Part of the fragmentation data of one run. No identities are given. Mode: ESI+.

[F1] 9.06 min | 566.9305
│ m/z │ I │
│ 158.9646 │ 0.272 │
│ 226.9503 │ 0.525 │
│ 326.9805 │ 0.212 │
│ 359.8787 │ 0.226 │
│ 362.9222 │ 0.341 │
│ 430.9150 │ 1.000 │
│ 431.9176 │ 0.226 │
│ 432.9216 │ 0.240 │
│ 485.3383 │ 0.253 │
│ 526.9266 │ 0.327 │
│ 538.3673 │ 0.226 │
│ 542.6702 │ 0.221 │
│ 565.0088 │ 0.286 │
│ 565.3957 │ 0.226 │

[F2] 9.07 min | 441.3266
│ m/z │ I │
│ 125.9936 │ 0.593 │
│ 161.0273 │ 0.492 │
│ 226.9655 │ 0.712 │
│ 306.8880 │ 0.509 │
│ 307.8964 │ 0.611 │
│ 309.2632 │ 0.882 │
│ 313.0333 │ 0.678 │
│ 319.8194 │ 0.560 │
│ 374.2367 │ 0.560 │
│ 374.8991 │ 0.560 │
│ 438.2450 │ 0.797 │
│ 438.4976 │ 0.542 │
│ 439.2480 │ 0.560 │
│ 439.3359 │ 1.000 │

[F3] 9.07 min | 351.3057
│ m/z │ I │
│ 160.8152 │ 0.078 │
│ 181.7935 │ 0.076 │
│ 190.8493 │ 0.108 │
│ 218.1733 │ 0.146 │
│ 218.9251 │ 0.027 │
│ 226.7886 │ 0.129 │
│ 245.0830 │ 0.100 │
│ 245.8656 │ 0.092 │
│ 282.9427 │ 0.102 │
│ 316.2067 │ 0.086 │
│ 331.1355 │ 0.092 │
│ 349.1800 │ 1.000 │

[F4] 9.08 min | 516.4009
│ m/z │ I │
│ 226.9505 │ 0.830 │
│ 228.8880 │ 0.796 │
│ 243.9469 │ 0.830 │
│ 280.1542 │ 0.661 │
│ 328.1795 │ 0.644 │
│ 381.3155 │ 0.966 │
│ 389.1812 │ 0.966 │
│ 446.8671 │ 0.712 │
│ 485.7982 │ 1.000 │
│ 504.4846 │ 0.678 │
│ 508.4571 │ 0.729 │
│ 513.4125 │ 0.745 │
│ 514.2172 │ 0.729 │
│ 514.3932 │ 0.678 │

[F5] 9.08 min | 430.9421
│ m/z │ I │
│ 90.9741 │ 0.232 │
│ 135.0036 │ 0.222 │
│ 139.8182 │ 0.273 │
│ 158.9647 │ 0.429 │
│ 226.9512 │ 1.000 │
│ 226.9796 │ 0.293 │
│ 289.0845 │ 0.273 │
│ 345.1649 │ 0.263 │
│ 362.9219 │ 0.884 │
│ 364.9054 │ 0.313 │
│ 428.2109 │ 0.232 │
│ 428.2644 │ 0.242 │
│ 428.7299 │ 0.344 │
│ 429.3152 │ 0.515 │

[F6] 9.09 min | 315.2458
│ m/z │ I │
│ 82.0699 │ 0.695 │
│ 100.1298 │ 0.525 │
│ 124.0753 │ 0.593 │
│ 159.1362 │ 0.881 │
│ 234.2725 │ 0.593 │
│ 243.1239 │ 0.491 │
│ 245.0671 │ 0.644 │
│ 257.1856 │ 0.830 │
│ 297.1455 │ 0.508 │
│ 300.1582 │ 1.000 │
│ 303.0752 │ 0.678 │
│ 313.1351 │ 0.695 │
│ 313.1668 │ 0.627 │
│ 313.1989 │ 0.712 │

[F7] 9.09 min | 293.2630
│ m/z │ I │
│ 158.9650 │ 0.178 │
│ 160.1354 │ 1.000 │
│ 161.1365 │ 0.096 │
│ 217.1089 │ 0.088 │
│ 219.0191 │ 0.088 │
│ 224.9997 │ 0.101 │
│ 226.8962 │ 0.145 │
│ 226.9516 │ 0.230 │
│ 233.0314 │ 0.121 │
│ 236.9790 │ 0.060 │
│ 237.1475 │ 0.129 │
│ 273.2242 │ 0.047 │
│ 274.2137 │ 0.082 │
│ 276.3036 │ 0.093 │

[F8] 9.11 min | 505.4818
│ m/z │ I │
│ 127.1511 │ 0.522 │
│ 155.1748 │ 0.435 │
│ 185.8379 │ 0.489 │
│ 197.2222 │ 0.424 │
│ 198.2240 │ 0.511 │
│ 243.1180 │ 0.478 │
│ 254.8710 │ 0.478 │
│ 255.2725 │ 1.000 │
│ 256.2677 │ 0.544 │
│ 265.9725 │ 0.500 │
│ 301.2180 │ 0.533 │
│ 313.3060 │ 0.783 │
│ 320.8553 │ 0.446 │
│ 502.3866 │ 0.435 │

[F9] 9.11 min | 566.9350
│ m/z │ I │
│ 158.9651 │ 0.182 │
│ 173.0782 │ 0.165 │
│ 179.1069 │ 0.195 │
│ 226.9494 │ 1.000 │
│ 297.2351 │ 0.155 │
│ 301.2007 │ 0.155 │
│ 417.2176 │ 0.168 │
│ 423.3454 │ 0.155 │
│ 430.9150 │ 0.799 │
│ 430.9739 │ 0.158 │
│ 433.2171 │ 0.155 │
│ 480.4710 │ 0.195 │
│ 485.3033 │ 0.185 │
│ 542.0215 │ 0.205 │

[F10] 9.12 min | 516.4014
│ m/z │ I │
│ 124.9748 │ 0.707 │
│ 222.2562 │ 0.741 │
│ 226.9475 │ 0.707 │
│ 310.1458 │ 0.948 │
│ 311.0145 │ 0.827 │
│ 315.2379 │ 1.000 │
│ 331.2116 │ 0.810 │
│ 350.7895 │ 0.776 │
│ 377.9959 │ 0.724 │
│ 379.9120 │ 0.914 │
│ 381.2910 │ 0.845 │
│ 473.8244 │ 0.862 │
│ 514.4120 │ 0.741 │
│ 514.8770 │ 0.862 │

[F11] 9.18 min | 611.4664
│ m/z │ I │
│ 135.0034 │ 0.441 │
│ 200.9514 │ 0.323 │
│ 226.9499 │ 0.368 │
│ 270.9732 │ 0.625 │
│ 272.7102 │ 0.375 │
│ 337.9349 │ 0.338 │
│ 406.9470 │ 0.456 │
│ 472.9123 │ 0.338 │
│ 474.9430 │ 1.000 │
│ 586.6526 │ 0.338 │
│ 596.0776 │ 0.412 │
│ 609.4088 │ 0.713 │
│ 609.4299 │ 0.368 │
│ 609.4432 │ 0.419 │

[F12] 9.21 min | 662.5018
│ m/z │ I │
│ 127.9603 │ 0.811 │
│ 226.9571 │ 0.690 │
│ 247.1311 │ 0.703 │
│ 378.2747 │ 0.717 │
│ 517.6174 │ 0.622 │
│ 611.2153 │ 0.690 │
│ 630.4639 │ 0.743 │
│ 635.3754 │ 0.865 │
│ 644.9825 │ 0.892 │
│ 658.9632 │ 0.770 │
│ 659.4736 │ 1.000 │
│ 659.9689 │ 0.690 │
│ 660.4932 │ 0.770 │
│ 660.5868 │ 0.770 │

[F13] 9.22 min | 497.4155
│ m/z │ I │
│ 155.1921 │ 0.141 │
│ 158.9674 │ 0.297 │
│ 173.0808 │ 0.199 │
│ 226.9508 │ 1.000 │
│ 227.9559 │ 0.141 │
│ 294.9442 │ 0.264 │
│ 313.9777 │ 0.185 │
│ 314.1928 │ 0.196 │
│ 362.9214 │ 0.130 │
│ 414.8226 │ 0.145 │
│ 431.2683 │ 0.130 │
│ 494.3636 │ 0.239 │
│ 494.8390 │ 0.134 │
│ 495.3409 │ 0.337 │

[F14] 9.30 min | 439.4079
│ m/z │ I │
│ 158.9651 │ 0.309 │
│ 208.1940 │ 0.300 │
│ 218.1154 │ 0.527 │
│ 262.8391 │ 0.391 │
│ 287.1483 │ 0.427 │
│ 293.1107 │ 0.327 │
│ 295.7640 │ 0.382 │
│ 298.1577 │ 0.382 │
│ 301.2031 │ 0.300 │
│ 306.8940 │ 0.346 │
│ 372.0251 │ 0.300 │
│ 436.2072 │ 0.346 │
│ 437.2270 │ 1.000 │
│ 437.3552 │ 0.309 │

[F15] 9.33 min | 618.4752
│ m/z │ I │
│ 307.1873 │ 0.627 │
│ 312.0616 │ 0.587 │
│ 333.1622 │ 1.000 │
│ 354.2935 │ 0.573 │
│ 385.9682 │ 0.600 │
│ 467.3134 │ 0.773 │
│ 475.3147 │ 0.667 │
│ 495.2961 │ 0.840 │
│ 538.2969 │ 0.587 │
│ 551.4569 │ 0.707 │
│ 614.9436 │ 0.707 │
│ 615.4164 │ 0.627 │
│ 616.1863 │ 0.587 │
│ 616.9439 │ 0.573 │

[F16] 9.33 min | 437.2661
│ m/z │ I │
│ 155.1149 │ 1.000 │
│ 165.0135 │ 0.863 │
│ 184.8919 │ 0.902 │
│ 196.2476 │ 0.529 │
│ 242.9189 │ 0.706 │
│ 320.3065 │ 0.765 │
│ 321.8612 │ 0.627 │
│ 322.8688 │ 0.686 │
│ 327.8296 │ 0.627 │
│ 374.3706 │ 0.804 │
│ 435.1775 │ 0.706 │
│ 435.2273 │ 0.627 │
│ 435.2772 │ 0.647 │
│ 435.3062 │ 0.824 │

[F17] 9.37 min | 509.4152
│ m/z │ I │
│ 199.1354 │ 0.358 │
│ 215.0876 │ 0.526 │
│ 257.2496 │ 0.400 │
│ 283.2874 │ 0.516 │
│ 302.2236 │ 0.547 │
│ 304.9675 │ 0.568 │
│ 309.9879 │ 0.389 │
│ 372.9132 │ 0.421 │
│ 435.2446 │ 0.400 │
│ 439.1393 │ 0.400 │
│ 507.2950 │ 0.389 │
│ 507.3315 │ 1.000 │
│ 507.4017 │ 0.674 │
│ 507.7889 │ 0.484 │

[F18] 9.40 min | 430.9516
│ m/z │ I │
│ 130.0029 │ 0.184 │
│ 139.1152 │ 0.123 │
│ 188.0331 │ 0.141 │
│ 226.9493 │ 1.000 │
│ 227.9492 │ 0.129 │
│ 228.9448 │ 0.129 │
│ 293.9905 │ 0.172 │
│ 294.1407 │ 0.138 │
│ 294.9345 │ 0.255 │
│ 309.2658 │ 0.120 │
│ 362.9267 │ 0.779 │
│ 364.0158 │ 0.141 │
│ 429.3210 │ 0.433 │
│ 429.3804 │ 0.150 │

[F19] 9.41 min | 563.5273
│ m/z │ I │
│ 197.2315 │ 0.288 │
│ 213.2118 │ 0.184 │
│ 226.9511 │ 0.284 │
│ 251.1857 │ 0.325 │
│ 255.2674 │ 0.521 │
│ 256.2670 │ 0.299 │
│ 281.3109 │ 0.188 │
│ 294.9355 │ 0.295 │
│ 313.3125 │ 0.723 │
│ 362.9260 │ 1.000 │
│ 421.9001 │ 0.184 │
│ 529.3172 │ 0.203 │
│ 560.3317 │ 0.247 │
│ 561.3938 │ 0.328 │

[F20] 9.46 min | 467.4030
│ m/z │ I │
│ 134.9986 │ 0.184 │
│ 158.9626 │ 0.247 │
│ 226.9535 │ 0.215 │
│ 235.2049 │ 0.367 │
│ 265.9569 │ 1.000 │
│ 272.9820 │ 0.336 │
│ 317.9065 │ 0.234 │
│ 333.0238 │ 0.165 │
│ 393.3411 │ 0.291 │
│ 438.8379 │ 0.279 │
│ 464.3491 │ 0.355 │
│ 465.1986 │ 0.234 │
│ 465.2630 │ 0.310 │
│ 465.3705 │ 0.424 │

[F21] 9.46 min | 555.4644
│ m/z │ I │
│ 142.9388 │ 0.672 │
│ 216.9198 │ 0.525 │
│ 226.9514 │ 0.730 │
│ 227.9641 │ 0.369 │
│ 279.2217 │ 0.418 │
│ 284.9034 │ 0.369 │
│ 352.8860 │ 0.361 │
│ 485.7883 │ 0.328 │
│ 509.1921 │ 0.361 │
│ 511.2826 │ 1.000 │
│ 523.3539 │ 0.402 │
│ 534.5076 │ 0.377 │
│ 552.3661 │ 0.402 │
│ 553.3886 │ 0.344 │

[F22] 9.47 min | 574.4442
│ m/z │ I │
│ 99.0175 │ 0.227 │
│ 142.9389 │ 0.273 │
│ 164.9212 │ 0.247 │
│ 181.1897 │ 0.268 │
│ 528.6072 │ 0.242 │
│ 537.6315 │ 0.242 │
│ 561.3892 │ 0.232 │
│ 570.7213 │ 0.268 │
│ 571.0541 │ 0.323 │
│ 571.4027 │ 0.414 │
│ 571.7867 │ 0.252 │
│ 571.8953 │ 1.000 │
│ 572.3817 │ 0.263 │
│ 572.9056 │ 0.232 │

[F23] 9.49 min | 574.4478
│ m/z │ I │
│ 132.9879 │ 0.222 │
│ 200.9535 │ 0.212 │
│ 373.2281 │ 0.227 │
│ 373.7396 │ 0.217 │
│ 380.9026 │ 0.286 │
│ 470.3342 │ 0.206 │
│ 505.3787 │ 0.206 │
│ 509.2200 │ 0.233 │
│ 571.3120 │ 0.212 │
│ 571.3948 │ 0.640 │
│ 571.8945 │ 1.000 │
│ 572.0353 │ 0.317 │
│ 572.4046 │ 0.476 │
│ 572.6875 │ 0.312 │

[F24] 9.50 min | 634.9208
│ m/z │ I │
│ 196.0665 │ 0.204 │
│ 226.9530 │ 0.554 │
│ 265.9655 │ 0.177 │
│ 294.9369 │ 0.446 │
│ 329.1607 │ 0.188 │
│ 361.2687 │ 0.177 │
│ 362.9243 │ 1.000 │
│ 430.9127 │ 0.573 │
│ 480.0035 │ 0.185 │
│ 499.9888 │ 0.185 │
│ 570.3246 │ 0.261 │
│ 586.3119 │ 0.181 │
│ 632.4647 │ 0.188 │
│ 633.3596 │ 0.177 │

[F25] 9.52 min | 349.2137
│ m/z │ I │
│ 169.9922 │ 0.569 │
│ 218.1777 │ 0.759 │
│ 220.8135 │ 1.000 │
│ 223.0340 │ 0.466 │
│ 229.9461 │ 0.741 │
│ 289.1862 │ 0.621 │
│ 347.1125 │ 0.517 │
│ 347.1688 │ 0.776 │

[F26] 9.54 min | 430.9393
│ m/z │ I │
│ 158.9612 │ 0.110 │
│ 159.1359 │ 0.117 │
│ 198.9862 │ 0.130 │
│ 226.9505 │ 1.000 │
│ 227.9535 │ 0.106 │
│ 294.9415 │ 0.146 │
│ 302.9327 │ 0.086 │
│ 344.1151 │ 0.102 │
│ 362.9285 │ 0.137 │
│ 428.2988 │ 0.132 │
│ 428.3749 │ 0.115 │
│ 429.1537 │ 0.091 │
│ 429.2115 │ 0.113 │
│ 429.3135 │ 0.166 │

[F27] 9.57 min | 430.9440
│ m/z │ I │
│ 92.9779 │ 0.108 │
│ 158.9640 │ 0.155 │
│ 160.0309 │ 0.111 │
│ 176.0621 │ 0.098 │
│ 206.9842 │ 0.101 │
│ 208.8897 │ 0.108 │
│ 209.9206 │ 0.130 │
│ 226.9505 │ 1.000 │
│ 279.6910 │ 0.113 │
│ 294.9264 │ 0.130 │
│ 361.1171 │ 0.098 │
│ 362.9240 │ 0.383 │
│ 429.3191 │ 0.128 │
│ 429.3854 │ 0.133 │

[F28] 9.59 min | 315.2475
│ m/z │ I │
│ 86.0823 │ 0.979 │
│ 94.8683 │ 0.531 │
│ 134.9693 │ 0.857 │
│ 250.2257 │ 0.632 │
│ 273.9476 │ 0.857 │
│ 282.0669 │ 1.000 │
│ 294.8046 │ 0.897 │
│ 295.1053 │ 0.694 │
│ 309.2078 │ 0.775 │
│ 313.1760 │ 0.877 │
│ 313.3685 │ 0.816 │

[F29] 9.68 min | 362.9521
│ m/z │ I │
│ 118.8555 │ 0.141 │
│ 158.9635 │ 0.472 │
│ 192.1045 │ 0.159 │
│ 226.9494 │ 1.000 │
│ 227.9522 │ 0.145 │
│ 270.2369 │ 0.145 │
│ 288.1073 │ 0.152 │
│ 294.9365 │ 0.107 │
│ 298.0204 │ 0.114 │
│ 320.2848 │ 0.135 │
│ 358.1393 │ 0.110 │
│ 360.3702 │ 0.207 │
│ 361.1499 │ 0.262 │
│ 361.3060 │ 0.114 │

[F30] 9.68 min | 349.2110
│ m/z │ I │
│ 133.9832 │ 0.654 │
│ 160.1315 │ 0.440 │
│ 183.1478 │ 0.867 │
│ 218.1713 │ 0.520 │
│ 233.1373 │ 0.307 │
│ 275.1169 │ 0.413 │
│ 285.7675 │ 0.080 │
│ 343.1964 │ 0.440 │
│ 347.0598 │ 0.520 │
│ 347.1266 │ 0.693 │
│ 347.1552 │ 1.000 │

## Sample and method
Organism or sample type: Homo sapiens
Instrument: maXis
Study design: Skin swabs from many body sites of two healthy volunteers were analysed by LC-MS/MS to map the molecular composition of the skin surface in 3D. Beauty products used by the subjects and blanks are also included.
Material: skin swab
Clinical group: healthy
Method: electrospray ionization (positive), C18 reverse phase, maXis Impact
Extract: ethanol-water (1:1)
Dataset: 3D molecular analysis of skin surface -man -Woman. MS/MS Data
